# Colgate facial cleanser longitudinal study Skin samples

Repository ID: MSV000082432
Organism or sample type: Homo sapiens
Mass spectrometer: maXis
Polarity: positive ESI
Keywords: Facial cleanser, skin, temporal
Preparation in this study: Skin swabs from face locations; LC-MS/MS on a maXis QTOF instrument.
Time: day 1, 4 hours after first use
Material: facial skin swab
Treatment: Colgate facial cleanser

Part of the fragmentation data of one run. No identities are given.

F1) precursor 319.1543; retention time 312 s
163.1077|91, 175.1032|107, 202.1176|107, 205.0606|206, 207.1097|172, 239.1952|999, 240.2101|188, 256.2438|117, 281.2684|87, 303.2234|146

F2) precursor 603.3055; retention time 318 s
101.0600|203, 143.0313|396, 225.0073|999, 229.2136|760, 269.0349|205, 273.2410|509, 283.1776|348, 357.0816|270, 445.1309|195, 603.3007|800

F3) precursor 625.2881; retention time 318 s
343.1419|79, 445.3123|884, 446.3098|111, 527.3177|722, 528.3150|289, 529.3164|80, 545.3388|108, 622.0266|765, 623.0319|317, 625.2856|999

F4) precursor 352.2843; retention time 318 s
99.0441|131, 100.0422|107, 104.0726|94, 125.1337|122, 235.1713|91, 236.1691|146, 332.2310|115, 335.2825|107, 350.3181|139, 352.2888|999

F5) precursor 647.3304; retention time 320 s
177.1093|317, 178.9966|354, 225.0095|826, 229.2153|312, 273.2468|393, 313.0568|999, 377.0939|320, 467.3563|595, 507.1716|393, 647.3332|883

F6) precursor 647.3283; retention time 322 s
84.0832|294, 133.0832|609, 143.0342|553, 209.1047|287, 225.0080|999, 229.2119|429, 244.2262|372, 365.1804|305, 467.3606|326, 647.3273|290

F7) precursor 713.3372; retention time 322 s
533.3639|578, 534.3694|176, 535.3773|59, 615.3755|727, 616.3697|214, 617.3706|69, 633.3784|195, 634.3912|85, 635.3904|57, 713.3378|999

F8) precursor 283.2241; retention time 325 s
139.0808|135, 167.0734|138, 226.2320|83, 237.2025|88, 243.2392|259, 247.2334|75, 249.1769|178, 264.2714|120, 283.2226|999

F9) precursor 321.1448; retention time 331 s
209.0558|96, 235.1484|106, 257.1914|83, 260.1425|79, 261.2099|123, 268.1516|78, 274.1137|83, 296.1913|211, 297.1830|86, 321.1483|999

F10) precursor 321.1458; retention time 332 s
95.0808|288, 99.1173|274, 110.0682|364, 192.1865|292, 296.1975|405, 301.2014|257, 305.2806|252, 319.1910|297, 319.2245|999, 321.1448|819

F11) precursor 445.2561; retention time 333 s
93.0710|67, 151.0987|65, 305.2678|999, 306.2703|118, 323.2560|65, 325.2654|78, 351.1482|66, 369.1650|128, 385.1630|66, 409.2643|79

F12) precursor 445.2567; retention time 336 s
89.0553|76, 109.0990|54, 133.0838|118, 151.0977|162, 195.1167|63, 305.2661|999, 306.2747|183, 307.2716|47, 349.2932|352, 350.3011|51

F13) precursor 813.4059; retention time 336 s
327.2500|392, 328.2523|129, 411.2326|24, 429.1900|999, 430.1897|189, 431.1870|53, 451.2274|24, 733.4496|268, 734.4575|109, 735.4646|32

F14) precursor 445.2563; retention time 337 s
89.0580|126, 151.0895|69, 196.1233|76, 265.1781|79, 305.2664|363, 306.2724|139, 349.2936|999, 350.2949|244, 366.3152|228, 367.3219|72

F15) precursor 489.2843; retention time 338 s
89.0608|109, 133.0856|62, 185.0750|40, 195.1215|131, 239.1422|75, 349.2929|999, 350.2987|227, 351.2988|94, 426.1655|47, 429.2569|87

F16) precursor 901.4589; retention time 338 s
371.2755|999, 372.2807|246, 373.2813|32, 451.2294|27, 452.2407|30, 453.2382|27, 473.2152|244, 474.2150|58, 821.5028|183, 822.5057|48

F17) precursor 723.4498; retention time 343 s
113.9630|24, 169.1238|27, 175.1099|21, 214.1957|22, 230.1648|21, 719.5054|49, 720.4803|27, 720.9846|26, 721.4051|22, 723.4491|999

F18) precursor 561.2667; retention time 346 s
133.0828|29, 177.1115|44, 243.2300|56, 327.2005|102, 441.3216|107, 481.3730|677, 482.3726|287, 483.3721|32, 499.3929|32, 561.2681|999

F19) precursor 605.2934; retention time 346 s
113.1295|20, 133.0853|40, 287.2569|23, 349.2367|24, 485.3400|112, 486.3396|23, 525.3364|28, 525.3964|193, 526.4028|45, 605.2924|999

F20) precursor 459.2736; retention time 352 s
133.0857|104, 155.1040|56, 258.2409|51, 319.2827|999, 320.2776|200, 321.2889|113, 363.3101|160, 380.3325|60, 411.1771|75, 423.2707|51

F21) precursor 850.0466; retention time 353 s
258.9571|55, 340.9248|46, 385.2917|50, 543.9467|59, 563.9734|82, 767.5193|88, 769.5296|47, 807.9993|999, 808.9902|135, 850.0468|397

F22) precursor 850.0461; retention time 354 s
155.1073|41, 299.9260|52, 388.9882|44, 543.9550|44, 563.9648|73, 675.9760|148, 767.5085|150, 808.0025|999, 809.0046|261, 850.0485|311

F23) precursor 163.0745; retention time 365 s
105.0331|395, 163.0747|999

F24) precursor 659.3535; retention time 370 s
124.0818|42, 133.0830|85, 177.1113|56, 317.2098|49, 365.1359|999, 366.1375|232, 367.1373|69, 561.3940|221, 562.4001|48, 657.3251|43

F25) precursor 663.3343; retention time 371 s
105.0668|35, 113.0611|51, 177.1078|41, 327.1996|46, 365.1367|301, 366.1347|66, 543.3946|114, 583.4370|97, 584.4364|67, 663.3344|999

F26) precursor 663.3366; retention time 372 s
133.0833|49, 177.1101|162, 311.2631|59, 365.1353|474, 366.1476|72, 543.3884|151, 544.3947|72, 583.4388|170, 661.3654|58, 663.3363|999

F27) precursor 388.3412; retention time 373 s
88.0771|64, 132.1005|170, 221.1439|67, 245.2235|78, 271.1976|60, 283.2659|243, 311.2525|92, 342.1920|61, 386.3208|70, 388.3376|999

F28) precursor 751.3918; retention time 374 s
168.1124|52, 242.1108|50, 287.1488|51, 631.4337|97, 632.4436|73, 671.4935|98, 672.5231|50, 747.5203|51, 749.4295|56, 751.3877|999

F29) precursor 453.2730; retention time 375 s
89.0586|122, 133.0841|187, 177.1108|136, 183.1754|48, 219.1198|47, 227.1992|999, 228.2022|278, 283.1796|36, 333.1876|33, 453.2776|231

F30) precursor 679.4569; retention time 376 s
155.1749|31, 163.1136|22, 184.0783|41, 229.1390|27, 333.9112|25, 337.1090|51, 365.1369|47, 677.3768|30, 677.4133|45, 679.4615|999

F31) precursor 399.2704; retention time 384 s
171.1122|38, 209.1202|39, 229.1619|42, 281.2393|70, 283.2661|43, 296.2916|82, 297.2997|50, 397.2185|45, 397.2813|40, 399.2693|999

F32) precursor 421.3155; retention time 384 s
125.0784|85, 133.0786|131, 189.1561|69, 217.2133|72, 227.1992|999, 228.2057|139, 281.2400|91, 319.2178|83, 383.1774|128, 419.2688|129

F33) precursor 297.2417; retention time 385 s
161.1373|215, 165.0847|226, 176.1143|221, 183.1356|999, 189.1120|375, 262.2230|224, 277.2163|247, 279.2281|923, 295.2314|325, 297.2384|883

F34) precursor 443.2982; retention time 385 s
95.0865|116, 127.0754|78, 161.1292|89, 315.1678|74, 337.2029|86, 349.2084|71, 363.2883|77, 441.2737|97, 441.3074|130, 443.2949|999

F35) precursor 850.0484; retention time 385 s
121.1049|81, 324.3257|171, 411.9469|71, 543.9651|98, 675.9816|93, 807.9915|999, 808.9973|291, 847.5344|71, 848.5447|90, 850.0431|234

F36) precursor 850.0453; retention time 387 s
193.1255|115, 208.1351|99, 209.9531|119, 324.3254|268, 505.2672|94, 675.9742|144, 808.0032|999, 809.0089|150, 847.5436|178, 850.0499|674

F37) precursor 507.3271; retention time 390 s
97.1017|52, 133.0854|130, 150.1370|47, 170.0506|42, 193.1657|59, 309.2779|81, 377.2535|40, 504.3371|50, 505.3457|89, 507.3262|999

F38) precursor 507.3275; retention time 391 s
111.0770|95, 127.1496|62, 177.1098|63, 264.2349|82, 297.2081|64, 309.2780|94, 322.2037|69, 327.2021|64, 505.3064|88, 507.3322|999

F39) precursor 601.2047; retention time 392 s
133.0873|72, 233.0757|228, 234.0825|65, 261.1060|56, 359.2226|67, 361.2295|56, 381.0956|91, 395.1837|59, 395.2133|56, 601.2054|999

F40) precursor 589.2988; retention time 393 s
97.0968|20, 199.1192|25, 227.2343|21, 363.2483|23, 469.3478|42, 470.3565|45, 509.4102|61, 587.3607|54, 587.3950|69, 589.2990|999

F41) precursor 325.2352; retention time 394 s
127.0373|71, 183.1143|72, 245.2167|85, 281.1151|85, 285.2927|63, 293.2094|101, 301.1704|66, 306.2773|53, 307.2665|53, 325.2328|999

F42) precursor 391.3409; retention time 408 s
97.0980|200, 107.0723|346, 133.0860|682, 167.0421|396, 167.1058|184, 169.0831|193, 195.1232|999, 197.1267|206, 338.1605|178, 391.3363|907

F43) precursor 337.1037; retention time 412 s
203.0272|66, 203.1844|130, 233.1269|93, 291.2043|77, 293.2039|78, 295.2321|78, 300.2685|58, 319.3041|105, 335.3021|61, 337.1042|999

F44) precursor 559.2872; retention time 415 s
123.1163|28, 283.1729|73, 283.2705|21, 285.2751|28, 439.3460|43, 479.3291|19, 479.3965|260, 480.3968|60, 556.4088|19, 559.2879|999

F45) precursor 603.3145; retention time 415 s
239.0884|15, 309.2630|11, 327.1969|17, 333.2612|12, 483.3644|73, 484.3638|44, 523.3506|20, 523.4146|28, 601.3759|20, 603.3126|999

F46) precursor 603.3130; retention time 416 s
195.0576|9, 483.3646|90, 484.3729|27, 485.3597|11, 499.3621|10, 523.3699|8, 523.4185|37, 524.3635|14, 601.3965|15, 603.3147|999

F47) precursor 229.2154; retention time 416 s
86.1072|211, 95.0871|105, 103.0748|97, 158.0980|153, 209.1854|86, 210.1591|86, 229.2135|999

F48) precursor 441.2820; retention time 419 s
91.0657|13, 141.1216|9, 183.0981|9, 231.0870|13, 277.2156|13, 338.3187|13, 361.2631|13, 384.2836|9, 424.3800|11, 441.2816|999

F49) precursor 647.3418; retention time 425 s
121.0701|28, 202.1228|27, 251.0722|31, 311.2910|46, 328.2086|27, 371.2296|66, 527.3815|198, 567.4350|108, 568.4481|105, 647.3359|999

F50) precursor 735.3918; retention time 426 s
287.1414|15, 339.2911|40, 389.1439|18, 615.4434|72, 616.4505|34, 617.4470|15, 655.4986|34, 656.4865|17, 733.4545|21, 735.3925|999

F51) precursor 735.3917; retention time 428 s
177.1125|50, 337.1025|53, 339.2849|149, 347.2466|49, 349.1818|47, 615.4406|142, 655.4934|98, 733.4276|61, 733.4739|51, 735.3905|999

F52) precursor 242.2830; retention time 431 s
89.0531|77, 97.0994|105, 127.0778|66, 135.0814|61, 171.1426|86, 181.0895|89, 208.2133|52, 242.2810|999

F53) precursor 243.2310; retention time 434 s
89.0629|52, 95.0836|58, 101.0554|57, 103.0792|47, 109.0979|54, 111.1179|68, 127.1128|58, 167.1384|50, 207.1536|55, 243.2339|999

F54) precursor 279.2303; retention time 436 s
95.0831|116, 107.0815|231, 131.0750|76, 149.0952|103, 153.0883|165, 167.1052|257, 219.2153|125, 243.2047|60, 261.2165|250, 279.2287|999

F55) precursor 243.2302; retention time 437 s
83.0857|50, 86.0995|56, 95.0836|41, 111.0837|39, 117.0934|45, 139.1035|37, 164.9288|44, 167.1468|35, 227.2064|52, 243.2290|999

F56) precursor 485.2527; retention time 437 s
133.0818|73, 177.0893|33, 177.1241|31, 191.1319|35, 195.1211|226, 299.2886|32, 405.3564|769, 406.3597|217, 407.3539|39, 485.2513|999

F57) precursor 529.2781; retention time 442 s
89.0581|33, 177.1115|23, 201.1643|26, 239.1500|59, 319.2200|37, 409.3276|31, 449.3826|244, 450.3893|99, 527.3431|28, 529.2775|999

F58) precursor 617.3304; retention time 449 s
239.0866|29, 317.1696|36, 327.1976|28, 333.1140|28, 497.3766|70, 537.3667|35, 537.4304|179, 538.4323|32, 615.4216|46, 617.3273|999

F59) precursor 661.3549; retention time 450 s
309.1270|12, 541.4094|106, 542.4068|32, 557.4019|9, 581.4039|10, 581.4603|16, 582.4521|11, 659.3936|28, 659.4331|21, 661.3555|999

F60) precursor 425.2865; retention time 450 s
95.0477|36, 111.0792|38, 165.1550|45, 177.1073|35, 195.1191|38, 260.2055|37, 283.2556|57, 324.3241|47, 423.3090|56, 425.2878|999

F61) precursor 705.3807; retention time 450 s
195.0567|9, 239.0861|15, 309.1253|11, 585.4358|88, 586.4385|41, 604.4641|7, 625.4867|16, 626.4987|7, 703.4205|34, 705.3831|999

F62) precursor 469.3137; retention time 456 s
152.1538|11, 203.1875|14, 229.1545|13, 309.2884|10, 390.3638|16, 411.3113|33, 422.3621|12, 450.3069|11, 467.3306|17, 469.3160|999

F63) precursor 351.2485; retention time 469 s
151.1104|115, 162.0697|84, 186.1131|89, 265.2559|54, 291.2275|75, 293.1410|84, 305.2408|82, 349.2119|55, 349.2635|310, 351.2451|999

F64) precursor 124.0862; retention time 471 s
123.0818|56, 124.0417|106, 124.0843|999, 124.5151|16

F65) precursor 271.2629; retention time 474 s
97.0950|74, 216.0732|106, 242.1936|102, 252.2327|32, 253.2152|64, 271.2595|999

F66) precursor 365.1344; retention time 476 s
99.1196|69, 145.1028|54, 162.0978|64, 163.1536|74, 167.0351|66, 195.1169|59, 347.1973|59, 347.3038|71, 363.2151|56, 365.1393|999

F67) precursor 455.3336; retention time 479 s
111.0789|26, 181.0818|32, 242.1241|27, 251.0445|26, 252.1774|26, 311.2945|34, 371.2081|33, 438.3961|31, 453.3336|84, 455.3307|999

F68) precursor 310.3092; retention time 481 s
133.1006|72, 165.0846|125, 165.1749|228, 195.0942|120, 221.1553|122, 226.2153|120, 255.1468|115, 256.2600|101, 263.2491|125, 310.3051|999

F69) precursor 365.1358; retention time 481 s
150.0245|44, 197.1158|41, 255.2224|64, 305.2458|85, 347.1742|45, 363.1777|138, 363.2081|78, 363.2512|49, 363.2864|106, 365.1307|999

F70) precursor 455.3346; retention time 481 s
100.0486|181, 109.0661|195, 215.1462|347, 217.1995|293, 223.1625|172, 291.2654|187, 398.3208|201, 453.3191|212, 453.3629|250, 455.3370|999

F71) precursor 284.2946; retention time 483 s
85.0983|371, 99.1139|256, 155.1784|236, 170.1924|206, 225.2557|321, 244.2375|311, 261.8945|191, 265.1289|156, 284.2982|999

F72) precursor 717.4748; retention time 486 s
133.0842|18, 184.0760|16, 319.1495|13, 429.3993|13, 451.2094|24, 599.3502|15, 659.4617|44, 660.4709|22, 715.4662|27, 717.4672|999

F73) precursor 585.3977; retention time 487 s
261.1288|12, 275.1107|12, 280.2645|11, 312.2516|12, 319.1385|123, 527.3906|41, 528.3918|11, 568.4915|22, 569.4990|19, 585.3950|999

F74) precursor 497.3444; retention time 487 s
89.0585|11, 205.1701|11, 217.1575|11, 369.3436|11, 439.3363|14, 494.5667|12, 495.4266|11, 495.5696|16, 495.8379|13, 497.3433|999

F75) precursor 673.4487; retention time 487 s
87.0415|21, 289.1684|24, 295.2097|24, 351.1433|20, 407.1914|57, 408.1853|29, 615.4408|89, 654.4976|20, 671.4398|34, 673.4477|999

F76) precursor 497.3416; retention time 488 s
124.1246|27, 202.1672|31, 221.1370|24, 237.2232|23, 265.1436|28, 397.2653|27, 459.3325|25, 462.3833|22, 494.5549|27, 497.3438|999

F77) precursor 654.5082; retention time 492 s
89.0574|56, 133.0867|136, 177.1111|104, 311.2882|999, 312.2943|286, 421.2381|50, 609.4381|45, 637.4797|74, 638.4841|54, 654.5016|525

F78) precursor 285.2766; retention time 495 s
139.1072|73, 169.0649|103, 229.2121|75, 242.2477|92, 267.2665|128, 285.2752|999

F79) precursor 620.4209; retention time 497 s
117.0877|761, 133.0870|813, 177.1082|893, 239.1446|582, 377.2137|576, 419.2356|609, 449.3174|681, 587.3964|774, 617.9426|999, 618.4082|913

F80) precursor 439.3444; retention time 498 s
95.0433|248, 201.1630|192, 206.2032|185, 227.1868|203, 246.1248|185, 287.2375|196, 385.3155|234, 399.2423|199, 421.3531|601, 439.3470|999

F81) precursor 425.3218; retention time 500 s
179.1405|133, 187.1390|104, 206.1933|84, 246.2293|99, 257.2259|103, 269.2219|125, 329.2794|88, 363.1716|84, 423.3253|90, 425.3183|999

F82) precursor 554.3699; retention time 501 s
89.0580|80, 117.0910|76, 146.0582|89, 155.0954|84, 308.2229|84, 370.3067|78, 377.2212|84, 385.3701|77, 551.9067|84, 554.3698|999

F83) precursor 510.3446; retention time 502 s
89.0561|29, 133.0851|90, 161.1147|23, 177.1090|46, 210.1199|26, 221.1377|22, 481.2706|25, 499.3729|22, 508.5681|28, 510.3445|999

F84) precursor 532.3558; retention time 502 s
87.0456|93, 89.0558|126, 111.1142|85, 117.0906|94, 221.1383|81, 237.1530|86, 419.2194|77, 493.3605|82, 530.3987|98, 532.3568|999

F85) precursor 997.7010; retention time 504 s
249.1079|45, 287.2346|35, 311.2805|32, 425.1671|32, 909.6409|34, 909.6852|41, 993.7238|32, 995.6194|33, 995.7105|69, 997.6970|999

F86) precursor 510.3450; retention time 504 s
111.1128|443, 139.1520|418, 159.0764|431, 189.0933|799, 207.1047|443, 207.1277|406, 281.2664|687, 385.3615|450, 508.5481|500, 510.3523|999

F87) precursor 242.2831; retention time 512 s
143.1054|75, 242.2822|999

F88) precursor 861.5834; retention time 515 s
133.0795|111, 246.0424|97, 267.1704|101, 271.1790|125, 279.1445|93, 389.2668|143, 429.3724|359, 858.5980|96, 859.5953|133, 861.5946|999

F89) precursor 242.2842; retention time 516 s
183.0955|74, 242.2826|999

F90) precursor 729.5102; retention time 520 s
99.0817|24, 117.0874|33, 175.1363|20, 211.0952|23, 331.2536|26, 340.3113|21, 726.5797|53, 727.4708|26, 727.5317|29, 729.5135|999

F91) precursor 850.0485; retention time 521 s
117.0885|112, 125.0939|116, 169.1249|101, 211.0653|102, 431.9458|140, 675.9910|387, 808.0003|999, 808.9938|121, 847.6124|124, 850.0383|266

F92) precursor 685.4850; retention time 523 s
223.0633|53, 281.0462|32, 355.0718|70, 359.0299|38, 361.0308|33, 371.1018|80, 372.0977|36, 403.2472|34, 445.1192|33, 685.4852|999

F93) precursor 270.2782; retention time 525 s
161.1324|139, 190.0761|63, 197.0711|148, 205.1951|100, 227.1167|122, 233.1582|143, 270.2752|999

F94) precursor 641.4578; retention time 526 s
117.0912|51, 129.0569|60, 157.1212|90, 173.1329|58, 175.1312|57, 251.1875|46, 345.1899|51, 411.3625|64, 639.4697|55, 641.4578|999

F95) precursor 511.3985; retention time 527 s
157.1162|56, 163.1478|56, 169.0466|62, 176.1234|89, 238.2437|71, 263.2551|83, 271.1603|63, 381.3033|75, 386.3540|63, 511.4008|999

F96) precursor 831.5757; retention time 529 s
87.0437|33, 116.1058|30, 123.1160|28, 173.1500|67, 189.1217|31, 233.1843|29, 399.2593|27, 518.2893|30, 828.6435|29, 831.5804|999

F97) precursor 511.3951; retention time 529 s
97.1025|166, 113.0595|112, 125.0949|128, 142.9400|177, 165.1306|128, 175.1260|116, 209.1198|99, 211.1304|141, 273.0989|103, 511.3929|999

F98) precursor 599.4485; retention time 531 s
81.0286|298, 115.1105|814, 117.0910|484, 173.1554|999, 175.1295|650, 231.1888|315, 233.1696|417, 317.1700|236, 499.3574|345, 599.4492|582

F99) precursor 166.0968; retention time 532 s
124.0892|130, 166.0980|999

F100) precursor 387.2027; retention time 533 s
115.0778|318, 160.1232|204, 174.9893|191, 209.1147|194, 223.0587|153, 341.3418|226, 368.3971|169, 385.2505|156, 385.2858|229, 387.1978|999

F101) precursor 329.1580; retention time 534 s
200.0772|144, 270.2772|224, 271.1276|175, 284.1527|187, 289.1557|178, 300.1477|126, 311.2086|146, 311.3151|123, 327.3092|198, 329.1584|999

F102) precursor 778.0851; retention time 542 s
87.0424|85, 172.1413|67, 227.1989|999, 228.2053|210, 241.2201|62, 255.2287|113, 283.2608|76, 429.9613|78, 693.9878|335, 778.0847|153

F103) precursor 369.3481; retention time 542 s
124.0870|289, 190.1646|282, 197.1170|304, 208.2150|225, 235.1289|267, 257.2213|364, 285.0090|248, 355.0638|346, 367.3325|428, 369.3463|999

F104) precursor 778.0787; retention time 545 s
95.0876|245, 117.0879|315, 171.1377|546, 173.9953|236, 241.2072|234, 283.2594|919, 297.9242|243, 358.1872|236, 693.9933|999, 736.0405|366

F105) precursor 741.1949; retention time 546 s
239.0945|248, 281.0488|243, 299.0603|999, 300.0614|188, 355.0686|182, 359.0270|242, 429.0880|248, 503.1054|457, 504.1069|229, 505.1086|204

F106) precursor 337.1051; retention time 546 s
140.1271|999, 142.0915|906, 154.0878|586, 223.1268|932, 235.1310|333, 275.2825|626, 283.1690|506, 321.3194|879, 335.1749|839, 335.2237|573

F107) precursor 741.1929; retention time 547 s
239.0931|174, 299.0620|999, 300.0608|241, 355.0721|195, 359.0280|207, 429.0881|319, 430.0880|145, 503.1115|482, 504.1104|190, 505.1069|184

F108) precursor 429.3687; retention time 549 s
111.0447|192, 165.0896|651, 169.0772|232, 172.1045|232, 173.0971|192, 209.1105|153, 215.1440|192, 324.3248|303, 427.3064|167, 429.3678|999

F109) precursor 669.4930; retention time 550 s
85.1027|28, 87.0449|28, 221.1487|49, 231.1873|26, 233.1654|29, 291.2169|50, 501.3172|25, 631.5624|27, 667.4929|28, 669.4920|999

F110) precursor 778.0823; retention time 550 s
115.1115|95, 175.1301|113, 309.2761|199, 531.3102|87, 663.4534|116, 693.9880|999, 694.9955|113, 736.0295|187, 775.6036|97, 778.0870|273

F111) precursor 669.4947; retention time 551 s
87.0455|99, 97.0582|78, 117.0879|125, 157.1186|71, 175.1340|81, 215.1817|84, 359.0253|65, 429.0939|136, 554.3392|76, 669.4913|999

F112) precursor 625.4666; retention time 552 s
87.0443|45, 119.0845|47, 159.1346|42, 213.1687|42, 233.1760|76, 313.3038|61, 538.0381|44, 622.0386|212, 623.0278|150, 625.4669|999

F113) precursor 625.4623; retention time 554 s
175.1289|131, 217.1476|129, 226.9817|136, 256.2740|113, 331.9560|112, 332.9392|139, 444.2509|132, 622.0330|551, 623.0353|254, 625.4656|999

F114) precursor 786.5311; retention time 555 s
124.0873|999, 383.1437|175, 439.1984|372, 440.2049|112, 495.2642|121, 551.3229|168, 552.3284|134, 607.3887|314, 663.4512|529, 664.4622|375

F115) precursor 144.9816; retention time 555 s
121.9660|312, 144.9799|999

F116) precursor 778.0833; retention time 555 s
87.0469|163, 137.0938|132, 173.1229|147, 224.9997|132, 429.9524|160, 439.2037|133, 495.2726|162, 693.9937|999, 736.0414|146, 778.0927|253

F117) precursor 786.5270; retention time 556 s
124.0846|999, 125.0857|181, 439.2008|215, 495.2651|281, 551.3126|121, 551.3473|150, 607.3887|229, 663.4564|563, 664.4529|380, 665.4591|119

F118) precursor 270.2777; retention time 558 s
113.0616|103, 184.1350|50, 193.1180|166, 240.2261|106, 251.1997|225, 252.1224|117, 253.2045|110, 270.2814|999
